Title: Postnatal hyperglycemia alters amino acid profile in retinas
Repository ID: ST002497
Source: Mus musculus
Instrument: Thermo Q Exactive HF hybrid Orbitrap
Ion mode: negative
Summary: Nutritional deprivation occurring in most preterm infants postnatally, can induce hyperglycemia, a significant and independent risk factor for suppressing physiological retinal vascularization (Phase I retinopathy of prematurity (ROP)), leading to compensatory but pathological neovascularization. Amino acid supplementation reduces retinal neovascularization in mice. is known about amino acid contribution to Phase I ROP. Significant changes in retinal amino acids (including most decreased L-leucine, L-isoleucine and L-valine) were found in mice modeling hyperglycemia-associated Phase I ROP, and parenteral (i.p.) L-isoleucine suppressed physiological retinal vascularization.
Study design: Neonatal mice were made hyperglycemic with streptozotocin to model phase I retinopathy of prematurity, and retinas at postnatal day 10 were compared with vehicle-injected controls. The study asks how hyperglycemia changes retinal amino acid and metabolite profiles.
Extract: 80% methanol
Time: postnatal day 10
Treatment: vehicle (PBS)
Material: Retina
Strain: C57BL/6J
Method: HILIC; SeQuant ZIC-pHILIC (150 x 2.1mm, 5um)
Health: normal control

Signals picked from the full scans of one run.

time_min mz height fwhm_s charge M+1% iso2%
0.13 227.2008 1.6e5 8 - - -
0.13 131.0337 1.3e5 5 - - -
0.13 161.0442 1.3e5 5 - - -
0.13 113.0474 1.3e5 5 - - -
0.13 135.0439 1.3e5 9 - - -
0.13 281.2481 1.3e5 9 - - -
0.13 118.0497 1.2e5 8 - - -
0.13 92.0463 1.1e5 8 - - -
0.13 174.0978 9.8e4 8 - - -
0.13 213.1851 9.6e4 9 - - -
0.13 266.0890 9.3e4 5 - - -
0.13 111.0075 8.1e4 12 - - -
0.13 128.0704 7.5e4 8 - - -
0.13 199.1329 7.2e4 5 - - -
0.13 154.0563 6.8e4 5 - - -
0.13 104.9988 6.8e4 5 - - -
0.13 98.9656 6.6e4 8 - - -
0.13 158.1255 6.4e4 9 - - -
0.13 83.0126 6.4e4 6 - - -
0.13 193.0707 5.4e4 8 - - -
0.13 171.0649 5.2e4 5 - - -
0.13 123.0220 5.2e4 5 - - -
0.13 150.0548 5.0e4 8 - - -
0.13 129.0180 5.0e4 8 - - -
0.13 241.2166 4.8e4 12 - - -
0.13 185.0806 4.8e4 8 - - -
0.13 253.2167 4.8e4 5 - - -
0.13 231.0054 4.2e4 8 - - -
0.13 199.0755 4.2e4 5 - - -
0.13 269.2117 4.2e4 8 - - -
0.13 211.1331 4.1e4 9 - - -
0.13 143.0814 4.0e4 9 - - -
0.13 297.2427 3.9e4 5 - - -
0.13 330.9992 3.9e4 9 - - -
0.13 144.0653 3.8e4 5 - - -
0.13 150.0006 3.3e4 9 - - -
0.13 140.0704 3.2e4 8 - - -
0.13 100.0504 3.2e4 7 - - -
0.13 128.0517 2.6e4 8 - - -
0.13 152.0705 2.6e4 8 - - -
